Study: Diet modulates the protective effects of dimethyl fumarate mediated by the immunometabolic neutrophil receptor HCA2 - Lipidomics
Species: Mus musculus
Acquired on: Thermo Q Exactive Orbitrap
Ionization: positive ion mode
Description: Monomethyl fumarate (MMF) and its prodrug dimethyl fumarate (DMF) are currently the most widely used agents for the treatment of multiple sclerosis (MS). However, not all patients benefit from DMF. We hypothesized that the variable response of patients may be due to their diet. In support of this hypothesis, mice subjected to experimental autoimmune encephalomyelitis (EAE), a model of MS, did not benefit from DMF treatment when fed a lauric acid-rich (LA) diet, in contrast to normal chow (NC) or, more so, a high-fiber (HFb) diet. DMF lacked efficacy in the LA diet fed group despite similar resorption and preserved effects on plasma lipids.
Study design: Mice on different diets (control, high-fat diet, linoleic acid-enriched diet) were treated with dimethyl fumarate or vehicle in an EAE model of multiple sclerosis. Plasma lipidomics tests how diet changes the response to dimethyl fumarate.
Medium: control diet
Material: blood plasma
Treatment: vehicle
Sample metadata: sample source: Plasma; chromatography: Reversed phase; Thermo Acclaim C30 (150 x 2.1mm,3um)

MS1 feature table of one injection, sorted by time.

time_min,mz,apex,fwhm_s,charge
2.17,564.303,4.7e6,11,1
2.17,372.308,4.5e6,9,1
2.17,566.321,2.4e6,12,-
2.17,394.329,2.2e6,12,1
2.17,505.230,1.1e6,13,1
2.17,580.276,9.4e5,11,1
2.17,422.324,7.5e5,12,1
2.17,454.171,5.5e5,19,-
2.17,757.959,3.2e5,11,-
2.17,588.302,3.1e5,12,-
2.17,828.508,2.8e5,8,-
2.17,432.189,2.7e5,16,-
2.17,901.583,2.6e5,7,-
2.17,909.303,2.6e5,9,-
2.17,1116.681,2.4e5,14,-
2.17,858.274,2.3e5,12,-
2.19,524.310,1.0e6,9,1
2.19,525.294,3.9e5,9,-
2.19,973.601,2.4e5,15,-
2.19,854.194,2.2e5,13,-
2.24,914.316,5.3e5,15,-
2.24,905.231,4.3e5,16,-
2.24,756.476,3.8e5,11,-
2.24,844.523,3.4e5,12,-
2.24,839.519,3.0e5,15,-
2.24,383.202,2.5e5,8,-
2.24,837.521,2.5e5,20,-
2.24,924.315,2.5e5,11,-
2.24,883.543,2.4e5,19,-
2.26,540.303,5.4e6,15,1
2.26,481.230,1.7e6,11,1
2.26,556.277,1.2e6,13,-
2.26,500.310,1.1e6,14,1
2.26,948.342,4.7e5,13,-
2.26,734.970,4.2e5,21,-
2.26,860.038,3.9e5,8,-
2.26,800.252,3.0e5,16,-
2.26,361.272,2.9e5,10,-
2.26,1105.675,2.9e5,13,-
2.31,490.287,2.5e6,10,-
2.31,739.493,1.8e6,17,-
2.31,506.321,1.2e6,10,-
2.31,431.214,9.6e5,10,-
2.31,621.300,9.5e5,10,-
2.31,450.295,8.8e5,12,-
2.31,603.289,7.5e5,10,-
2.31,471.265,7.4e5,12,-
2.31,903.813,6.9e5,11,-
2.31,416.334,6.4e5,10,-
2.31,506.261,5.5e5,7,-
2.31,755.469,4.8e5,13,-
2.31,870.289,4.7e5,15,-
2.31,826.264,4.3e5,10,-
2.31,969.096,4.2e5,13,-
2.31,811.846,4.1e5,10,-
2.31,885.300,3.9e5,10,-
2.31,848.780,3.0e5,16,-
2.31,817.178,2.9e5,15,-
2.31,889.885,2.9e5,32,-
2.31,530.321,2.9e5,10,-
2.35,398.324,3.8e6,12,1
2.35,925.826,1.3e6,11,-
2.35,936.077,1.2e6,8,1
2.35,892.556,7.5e5,10,1
2.35,777.737,6.3e5,10,-
2.35,832.521,4.4e5,15,-
2.40,516.303,6.1e6,11,1
2.40,606.292,5.5e6,11,1
2.40,531.245,4.9e6,11,-
2.44,550.326,6.4e6,11,-
2.44,1035.634,4.6e6,14,1
2.44,476.311,4.2e6,11,-
2.44,913.567,2.9e6,28,-
2.44,943.254,2.0e6,8,-
2.44,860.538,9.5e5,16,-
2.44,809.492,7.6e5,13,-
2.49,512.332,6.8e6,12,-
2.49,1133.649,6.6e6,11,-
2.49,1059.634,2.4e6,14,-
2.49,898.558,2.2e6,11,-
2.49,898.893,1.6e6,18,-
2.54,526.327,9.2e6,15,-
2.54,869.541,3.4e6,27,-
2.54,854.867,3.0e6,25,-
2.59,883.882,2.1e6,25,3
2.59,839.857,2.0e6,25,-
2.59,913.234,2.0e6,21,-
2.64,1604.977,5.0e6,13,1
2.64,904.316,2.0e6,11,-
2.68,1001.652,8.1e6,10,-
2.68,1077.621,4.8e6,20,1
2.68,1558.997,4.3e6,10,1
2.68,925.573,2.4e6,36,-
2.68,855.785,2.1e6,13,-
2.68,826.999,1.5e6,21,-
2.71,502.289,2.9e6,13,-
2.71,1051.652,2.0e6,16,-
2.75,558.292,6.5e6,19,1
2.75,478.290,4.4e6,13,-
2.75,975.602,3.8e6,8,-
2.75,399.207,3.4e6,10,-
2.75,298.345,2.3e6,8,-
2.75,893.058,1.9e6,13,-
2.75,825.181,1.4e6,11,3
2.78,483.245,9.5e6,19,1
2.78,800.252,3.5e6,25,-
2.78,881.801,2.4e6,23,-
2.78,1046.652,1.6e6,14,-
2.78,811.760,1.5e6,17,-
2.78,881.043,1.4e6,11,2
2.82,789.497,4.2e6,17,2
2.82,833.522,2.1e6,17,-
2.82,903.813,1.9e6,12,-
2.82,893.308,1.6e6,13,-
2.82,903.560,1.3e6,14,-
2.82,869.786,1.2e6,12,-
2.82,992.947,1.1e6,13,-
2.85,822.265,3.2e6,20,-
2.85,756.728,2.9e6,20,-
2.85,509.260,1.9e6,10,-
2.85,859.534,1.8e6,38,-
2.85,1031.976,1.7e6,17,-
2.85,876.548,1.5e6,13,-
2.85,1110.685,1.5e6,10,-
2.85,1075.666,1.2e6,14,-
2.90,400.339,9.0e6,10,-
2.90,766.982,4.9e6,19,2
2.90,789.245,4.6e6,16,2
2.90,744.969,4.3e6,33,2
2.90,800.502,3.8e6,31,2
2.90,1091.696,3.5e6,10,-
2.90,767.734,3.5e6,14,2
2.90,688.777,2.5e6,13,3
2.90,905.567,2.0e6,10,-
2.90,812.014,1.9e6,17,-
2.90,822.013,1.9e6,14,-
2.90,800.001,1.8e6,16,-
2.90,1113.676,1.8e6,10,-
2.90,1096.681,1.4e6,12,-
2.90,1008.292,1.3e6,14,-
2.90,1052.320,1.2e6,13,-
2.90,584.306,1.1e6,10,-
2.95,734.213,8.2e6,16,1
2.95,957.929,8.1e6,16,3
2.95,987.615,6.5e6,19,-
2.95,712.200,6.4e6,16,-
2.95,723.206,6.0e6,19,2
2.95,987.949,4.7e6,13,1
2.95,733.962,4.6e6,17,2
2.95,778.239,4.4e6,25,1
2.95,811.258,4.3e6,21,-
2.95,711.949,3.8e6,21,2
2.95,777.987,3.7e6,23,2
2.95,722.956,3.7e6,20,2
2.95,755.975,3.6e6,17,1
2.95,745.722,3.6e6,19,2
2.95,668.175,3.0e6,16,-
2.95,690.188,2.9e6,27,-
2.95,644.417,2.8e6,13,3
2.95,800.754,2.8e6,13,2
2.95,528.340,2.7e6,10,-
2.95,766.482,2.5e6,11,-
2.95,659.092,2.4e6,21,3
2.95,629.741,2.3e6,19,-
2.95,674.102,2.3e6,11,-
2.95,1002.958,2.1e6,10,-
2.95,679.432,2.1e6,24,-
2.95,989.294,1.8e6,13,-
2.95,861.207,1.8e6,16,3
2.95,615.066,1.7e6,13,-
2.95,920.575,1.5e6,10,-
2.95,703.118,1.4e6,13,3
2.95,949.255,1.3e6,10,3
2.99,943.255,9.4e6,16,3
2.99,745.220,8.2e6,19,1
2.99,811.177,7.7e6,33,3
2.99,825.852,7.4e6,36,1
2.99,826.522,6.8e6,33,-
2.99,796.502,6.5e6,35,-
2.99,756.226,6.1e6,23,1
2.99,944.595,6.1e6,19,3
2.99,756.476,5.8e6,16,-
2.99,701.194,5.6e6,30,-
2.99,841.532,5.5e6,27,3
2.99,701.444,5.4e6,14,-
2.99,891.569,4.6e6,11,2
2.99,913.584,4.2e6,14,-
2.99,812.518,4.2e6,29,-
2.99,1002.291,4.1e6,20,1
2.99,689.936,4.0e6,13,-
2.99,827.195,4.0e6,25,-
2.99,534.292,3.9e6,24,-
2.99,847.545,3.9e6,11,-
2.99,700.942,3.6e6,13,-
2.99,871.891,3.5e6,29,-
2.99,835.187,3.4e6,27,3
2.99,734.715,3.3e6,21,2
2.99,864.539,3.2e6,24,3
2.99,781.826,3.1e6,35,-
2.99,935.593,3.0e6,13,2
